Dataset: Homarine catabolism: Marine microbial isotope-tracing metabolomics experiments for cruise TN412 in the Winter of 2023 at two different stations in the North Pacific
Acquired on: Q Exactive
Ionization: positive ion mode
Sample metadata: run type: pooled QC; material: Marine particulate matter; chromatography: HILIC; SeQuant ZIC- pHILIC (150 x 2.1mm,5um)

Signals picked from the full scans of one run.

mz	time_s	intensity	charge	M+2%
112.051	733	3.9e4	-	-
292.908	734	9.6e4	-	-
188.942	734	6.2e4	-	-
105.045	734	3.4e4	-	-
245.600	734	3.0e4	-	-
237.987	735	7.2e4	-	-
304.248	735	3.1e4	-	-
102.128	735	2.9e4	-	-
319.114	736	6.7e4	-	-
122.970	736	5.2e4	-	-
178.123	736	3.4e4	-	-
368.897	736	3.4e4	-	-
83.018	736	3.3e4	-	-
370.052	736	3.2e4	-	-
348.070	736	2.1e5	1	-
140.004	736	6.8e4	-	-
354.051	736	4.5e4	-	-
80.980	736	4.4e4	-	-
350.899	736	3.8e4	-	-
326.884	736	3.8e4	-	-
125.020	736	3.5e4	-	-
263.106	736	3.0e4	-	-
88.040	737	9.4e4	-	-
318.902	737	3.9e4	-	-
274.274	737	3.7e4	-	-
196.974	737	3.6e4	-	-
227.937	737	3.0e4	-	-
87.045	738	2.5e5	-	-
60.058	738	4.9e4	-	-
69.034	738	4.0e4	-	-
130.159	738	3.3e4	-	-
105.068	739	3.3e4	-	-
84.064	739	2.9e4	-	-
368.098	740	8.4e4	-	-
189.994	741	3.9e4	-	-
162.076	741	3.7e4	-	-
150.014	741	3.6e4	-	-
116.002	743	1.0e5	-	-
60.058	744	4.9e4	-	-
95.050	745	9.9e4	-	-
243.965	745	5.0e4	-	-
219.097	745	3.9e4	-	-
210.097	745	3.3e4	-	-
338.182	745	3.0e4	-	-
177.994	746	1.3e5	1	15
180.062	746	1.0e5	-	-
238.045	746	7.7e4	-	-
237.018	746	3.6e4	-	-
183.160	746	3.2e4	-	-
238.052	746	2.9e4	-	-
179.028	747	3.7e4	-	-
190.071	748	1.1e5	-	-
112.051	748	3.8e4	-	-
301.956	748	3.1e4	-	-
60.058	749	5.0e4	-	-
102.022	750	9.9e4	-	-
260.027	750	4.1e4	-	-
349.124	751	7.2e4	-	-
85.041	751	4.3e4	-	-
192.087	751	3.3e4	-	-
91.055	752	1.1e5	-	-
203.114	752	3.9e4	-	-
95.050	753	1.1e5	-	-
94.546	753	7.5e4	-	-
233.124	753	5.5e4	-	-
112.051	753	4.3e4	-	-
274.069	753	8.7e4	-	-
284.197	753	3.2e4	-	-
308.116	753	2.9e4	-	-
118.062	754	1.3e5	-	-
100.112	754	9.4e4	-	-
233.112	754	6.4e4	-	-
202.071	754	4.5e4	-	-
355.966	754	3.9e4	-	-
216.095	754	3.7e4	-	-
112.087	755	2.8e5	-	-
75.056	755	2.5e5	-	-
102.067	755	1.9e5	-	-
140.082	755	1.8e5	-	-
117.066	755	1.7e5	-	-
137.082	755	1.4e5	-	-
60.045	755	1.3e5	-	-
128.082	755	1.1e5	-	-
126.066	755	9.1e4	-	-
114.066	755	9.0e4	-	-
87.056	755	8.7e4	-	-
111.056	755	7.9e4	-	-
89.071	755	7.5e4	-	-
69.045	755	7.0e4	-	-
100.051	755	6.7e4	-	-
154.097	755	6.1e4	-	-
106.087	755	6.0e4	-	-
116.082	755	5.6e4	-	-
166.098	755	5.6e4	-	-
100.040	755	5.1e4	-	-
115.087	755	4.8e4	-	-
72.045	755	4.1e4	-	-
145.061	755	3.8e4	-	-
89.035	755	3.4e4	-	-
91.051	755	3.3e4	-	-
60.064	756	2.0e5	-	-
136.064	756	1.5e5	-	-
168.078	756	8.1e4	-	-
60.058	756	5.9e4	-	-
115.123	756	5.4e4	-	-
202.108	756	3.7e4	-	-
132.056	756	3.5e4	-	-
89.055	757	1.9e5	-	-
94.546	757	9.1e4	-	-
361.047	757	6.8e4	-	-
85.029	757	4.4e4	-	-
253.999	757	4.3e4	-	-
354.099	757	4.3e4	-	-
131.034	757	3.7e4	-	-
308.040	757	3.0e4	-	-
211.056	758	2.4e5	1	15
135.067	758	2.2e5	-	-
88.058	758	1.9e5	-	-
131.047	758	1.9e5	-	-
252.083	758	1.8e5	-	-
214.006	758	1.5e5	-	-
152.074	758	1.5e5	-	-
152.068	758	1.3e5	-	-
80.050	758	1.1e5	-	-
285.646	758	9.8e4	-	-
171.076	758	9.0e4	-	-
250.051	758	8.3e4	-	-
229.067	758	7.9e4	-	-
339.065	758	7.7e4	-	-
291.029	758	7.6e4	-	-
249.016	758	7.5e4	-	-
527.158	758	5.9e4	-	-
271.997	758	5.6e4	-	-
337.968	758	5.3e4	-	-
317.083	758	5.2e4	-	-
247.982	758	4.8e4	-	-
165.051	758	4.8e4	-	-
383.028	758	4.3e4	-	-
107.066	758	3.8e4	-	-
87.049	758	3.7e4	-	-
233.038	759	2.8e5	1	13
232.004	759	2.1e5	1	18
151.071	759	2.0e5	-	-
170.042	759	1.8e5	-	-
153.071	759	1.6e5	-	-
85.042	759	1.6e5	-	-
227.034	759	9.8e4	-	-
140.004	759	7.2e4	-	-
270.148	759	5.7e4	-	-
361.059	759	4.9e4	-	-
133.060	759	4.9e4	-	-
106.069	759	4.5e4	-	-
103.052	759	3.8e4	-	-
252.108	759	3.7e4	-	-
135.060	759	3.3e4	-	-
293.026	759	3.2e4	-	-
268.060	759	3.0e4	-	-
82.538	760	2.1e5	-	-
365.105	760	1.9e5	1	-
198.085	760	1.3e5	-	-
398.042	760	6.8e4	-	-
297.976	760	3.7e4	-	-
307.006	760	3.6e4	-	-
522.203	760	3.5e4	-	-
292.063	760	3.5e4	-	-
159.076	761	2.8e5	1	-
285.144	761	2.8e5	1	-
259.030	761	7.7e4	-	-
218.150	761	7.1e4	-	-
276.167	761	7.1e4	-	-
77.039	761	4.1e4	-	-
161.128	761	4.1e4	-	-
134.063	761	3.9e4	-	-
193.095	761	3.8e4	-	-
538.198	761	3.7e4	-	-
114.055	761	3.3e4	-	-
392.287	761	2.9e4	-	-
399.144	762	8.9e4	-	-
289.995	762	4.2e4	-	-
83.536	763	4.4e4	-	-
236.113	764	1.2e5	-	-
341.039	765	9.9e4	1	24
363.020	765	8.0e4	-	-
363.033	766	1.5e5	-	-
319.069	766	6.1e4	-	-
206.055	766	5.2e4	-	-
385.015	766	3.7e4	-	-
424.994	766	3.4e4	-	-
382.065	767	8.5e4	1	-
403.013	767	8.4e4	-	-
116.071	767	5.4e4	-	-
74.061	768	2.4e5	-	-
94.546	768	8.8e4	-	-
144.065	769	1.4e5	-	-
241.155	769	6.0e4	-	-
98.060	769	5.5e4	-	-
217.068	770	2.5e5	1	-
60.058	770	3.5e4	-	-
341.103	770	3.0e4	-	-
85.077	771	2.4e5	-	-
103.087	771	1.6e5	-	-
119.082	771	3.5e4	-	-
60.058	773	5.0e4	-	-
75.056	774	2.2e5	-	-
88.040	774	8.2e4	-	-
217.989	774	7.2e4	-	-
178.009	775	7.1e4	-	-
112.062	775	6.3e4	-	-
277.013	775	3.6e4	-	-
257.981	775	3.1e4	-	-
360.150	776	8.1e4	-	-
219.023	776	6.1e4	-	-
97.040	776	4.1e4	-	-
199.991	776	3.4e4	-	-
74.024	776	3.1e4	-	-
400.244	776	3.0e4	-	-
143.030	776	4.4e4	-	-
197.041	776	4.0e4	-	-
95.050	778	9.9e4	-	-
112.051	778	6.5e4	-	-
139.123	778	4.3e4	-	-
96.045	778	4.0e4	-	-
60.058	779	6.3e4	-	-
245.113	779	3.3e4	-	-
228.934	780	3.0e4	-	-
226.936	781	1.6e5	-	-
86.061	781	1.1e5	-	-
201.034	783	1.1e5	-	-
120.972	784	2.8e5	1	17
94.546	784	9.0e4	-	-
275.135	784	5.1e4	-	-
159.030	784	4.7e4	-	-
73.077	785	2.7e5	-	-
101.071	785	2.6e5	-	-
140.082	785	2.5e5	-	-
111.092	785	2.0e5	-	-
137.082	785	1.9e5	-	-
154.097	785	1.9e5	-	-
136.087	785	1.8e5	-	-
95.061	785	1.6e5	-	-
96.958	785	1.4e5	-	-
125.071	785	1.3e5	-	-
162.929	785	1.2e5	-	-
166.097	785	1.2e5	-	-
117.066	785	1.1e5	-	-
102.067	785	1.0e5	-	-
126.066	785	1.0e5	-	-
109.076	785	9.8e4	-	-
292.908	785	9.4e4	-	-
127.087	785	9.2e4	-	-
149.082	785	9.2e4	-	-
148.087	785	8.7e4	-	-
87.092	785	8.5e4	-	-
165.113	785	8.4e4	-	-
128.082	785	8.4e4	-	-
152.082	785	7.8e4	-	-
138.066	785	7.8e4	-	-
115.087	785	7.7e4	-	-
123.067	785	7.6e4	-	-
87.056	785	7.1e4	-	-
114.066	785	7.0e4	-	-
99.067	785	6.2e4	-	-
164.093	785	5.3e4	-	-
134.071	785	4.9e4	-	-
247.129	785	4.6e4	-	-
96.056	785	4.5e4	-	-
99.092	785	4.3e4	-	-
116.082	785	3.5e4	-	-
150.066	785	3.3e4	-	-
69.045	785	3.3e4	-	-
216.095	786	5.4e4	-	-
326.884	786	4.3e4	-	-
214.971	786	3.1e4	-	-
439.143	787	1.2e5	1	-
160.012	787	3.1e4	-	-
182.058	787	3.0e4	-	-
61.040	788	2.9e5	-	-
434.187	788	1.6e5	1	-
112.051	788	5.5e4	-	-
60.058	789	5.1e4	-	-
98.985	791	1.4e5	-	-
417.160	791	3.9e4	-	-
173.021	792	9.4e4	-	-
95.050	792	8.6e4	-	-
246.932	793	4.7e4	-	-
125.045	794	6.5e4	-	-
112.051	794	4.9e4	-	-
166.071	794	3.6e4	-	-
95.019	794	3.2e4	-	-
125.107	794	3.1e4	-	-
137.984	795	1.3e5	-	-
103.087	795	1.1e5	-	-
245.969	796	4.2e4	-	-
94.546	797	8.3e4	-	-
241.019	797	3.0e4	-	-
60.058	798	6.0e4	-	-
222.023	798	4.5e4	-	-
325.043	799	6.2e4	-	-
75.056	800	2.6e5	-	-
277.139	800	5.2e4	-	-
81.045	801	7.5e4	-	-
60.058	801	5.2e4	-	-
95.050	802	7.8e4	-	-
168.029	803	3.3e4	-	-
262.151	804	3.3e4	-	-
401.060	805	3.7e4	-	-
75.056	806	2.4e5	-	-
94.546	806	1.0e5	-	-
238.988	809	5.2e4	-	-
60.058	809	5.1e4	-	-
91.030	809	4.3e4	-	-
157.028	810	8.6e4	-	-
187.945	810	6.8e4	-	-
303.177	810	5.9e4	-	-
122.970	811	4.9e4	-	-
122.547	811	3.8e4	-	-
165.071	812	1.1e5	-	-
284.927	812	9.8e4	1	-
95.024	812	7.1e4	-	-
268.893	812	5.4e4	-	-
368.897	812	4.7e4	-	-
244.934	813	1.6e5	-	-
123.007	813	7.5e4	-	-
221.023	813	6.0e4	-	-
221.987	813	4.4e4	-	-
98.995	814	4.0e4	-	-
252.916	814	3.2e4	-	-
84.064	815	3.7e4	-	-
195.974	816	1.1e5	-	-
232.140	816	4.4e4	-	-
91.030	818	4.0e4	-	-
161.999	818	3.7e4	-	-
335.074	820	1.2e5	-	-
183.028	820	1.2e5	-	-
218.955	820	4.8e4	-	-
187.144	820	4.1e4	-	-
350.899	821	4.1e4	-	-
64.016	822	1.0e5	-	-
152.055	822	5.2e4	-	-
142.052	823	2.2e5	-	-
112.087	823	9.1e4	-	-
112.051	823	4.1e4	-	-
137.984	824	1.2e5	-	-
95.050	824	6.4e4	-	-
143.048	825	2.6e5	1	-
197.008	825	2.0e5	-	-
72.081	825	1.3e5	-	-
219.989	825	1.2e5	-	-
163.033	825	7.0e4	-	-
261.946	825	6.3e4	-	-
245.935	825	4.8e4	-	-
220.990	825	4.5e4	-	-
289.958	825	3.3e4	-	-
324.059	825	3.1e4	-	-
184.030	825	2.9e4	-	-
112.062	826	7.4e4	-	-
199.006	827	3.1e4	-	-
76.076	828	8.0e4	-	-
124.004	829	8.7e4	-	-
522.203	829	7.4e4	-	-
140.021	829	7.4e4	-	-
225.207	829	5.3e4	-	-
143.011	829	4.2e4	-	-
286.924	829	3.5e4	-	-
227.937	829	3.0e4	-	-
199.041	830	9.7e4	-	-
95.050	830	7.5e4	-	-
288.924	830	4.4e4	-	-
112.051	830	4.0e4	-	-
62.982	832	1.6e5	-	-
267.976	833	3.2e4	-	-
121.068	835	5.1e4	-	-
75.056	836	2.7e5	-	-
180.044	836	1.7e5	-	-
81.045	836	6.8e4	-	-
102.034	837	8.7e4	-	-
101.985	837	4.4e4	-	-
285.093	837	4.2e4	-	-
91.030	837	4.1e4	-	-
243.032	837	3.9e4	-	-
167.068	837	3.8e4	-	-
137.984	838	1.1e5	-	-
94.546	838	8.3e4	-	-
146.980	838	6.7e4	-	-
124.038	838	6.1e4	-	-
203.956	839	4.9e4	-	-
112.051	839	4.4e4	-	-
151.035	839	3.9e4	-	-
171.959	840	3.3e4	-	-
120.972	841	2.7e5	-	-
144.982	841	1.4e5	-	-
302.925	841	6.2e4	-	-
260.912	842	8.5e4	1	-
203.053	843	1.2e5	-	-
259.147	843	3.7e4	-	-
102.022	844	1.2e5	-	-
95.050	844	1.2e5	-	-
94.546	847	7.8e4	-	-
222.952	847	7.4e4	-	-
136.950	847	4.7e4	-	-
